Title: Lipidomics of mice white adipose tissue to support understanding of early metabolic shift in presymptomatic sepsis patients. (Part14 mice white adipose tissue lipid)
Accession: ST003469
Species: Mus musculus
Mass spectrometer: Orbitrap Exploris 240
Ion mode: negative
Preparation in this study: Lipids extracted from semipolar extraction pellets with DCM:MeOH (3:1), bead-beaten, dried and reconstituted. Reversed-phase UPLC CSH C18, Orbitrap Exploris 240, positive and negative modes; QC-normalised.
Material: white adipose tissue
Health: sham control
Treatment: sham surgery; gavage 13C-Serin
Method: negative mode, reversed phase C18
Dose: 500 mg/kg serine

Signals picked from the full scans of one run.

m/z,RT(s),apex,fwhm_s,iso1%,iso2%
215.868,360,4.6e5,45,-,-
249.978,360,4.5e5,80,-,-
239.949,360,3.0e5,6,-,-
225.897,360,2.6e5,44,-,-
352.853,360,1.8e5,10,-,-
946.019,360,1.8e5,7,-,-
502.137,360,1.6e5,39,-,-
1090.016,361,2.3e5,5,55,48
261.892,361,2.3e5,6,-,-
229.874,361,1.8e5,48,-,-
205.840,361,5.9e5,45,-,-
217.866,361,3.0e5,45,-,-
229.920,361,2.6e5,37,-,-
1088.015,361,1.9e5,5,97,-
299.002,362,1.9e5,75,-,-
846.011,363,9.9e5,3,59,57
844.014,363,6.1e5,4,73,-
874.100,363,6.0e5,5,61,50
878.124,363,3.3e5,4,83,91
787.511,363,2.1e5,6,-,-
852.047,363,1.7e5,4,-,-
817.151,363,3.8e5,4,65,76
828.562,363,2.8e5,5,52,-
888.150,363,1.9e5,3,-,-
914.053,363,1.6e5,3,-,-
746.169,364,1.5e6,5,57,53
719.149,364,1.4e6,5,66,81
972.097,365,4.9e5,12,-,-
786.508,365,4.5e5,6,-,-
784.512,365,2.9e5,8,-,-
596.121,365,2.8e5,5,-,-
954.075,365,2.2e5,3,-,-
365.884,365,1.7e5,7,-,-
1018.085,365,5.5e5,12,66,-
1016.085,365,5.2e5,12,-,-
993.051,365,4.1e5,12,-,-
773.203,365,2.8e5,3,78,-
713.146,365,2.3e5,3,-,-
567.087,365,1.9e5,3,-,-
996.046,366,6.8e5,14,-,-
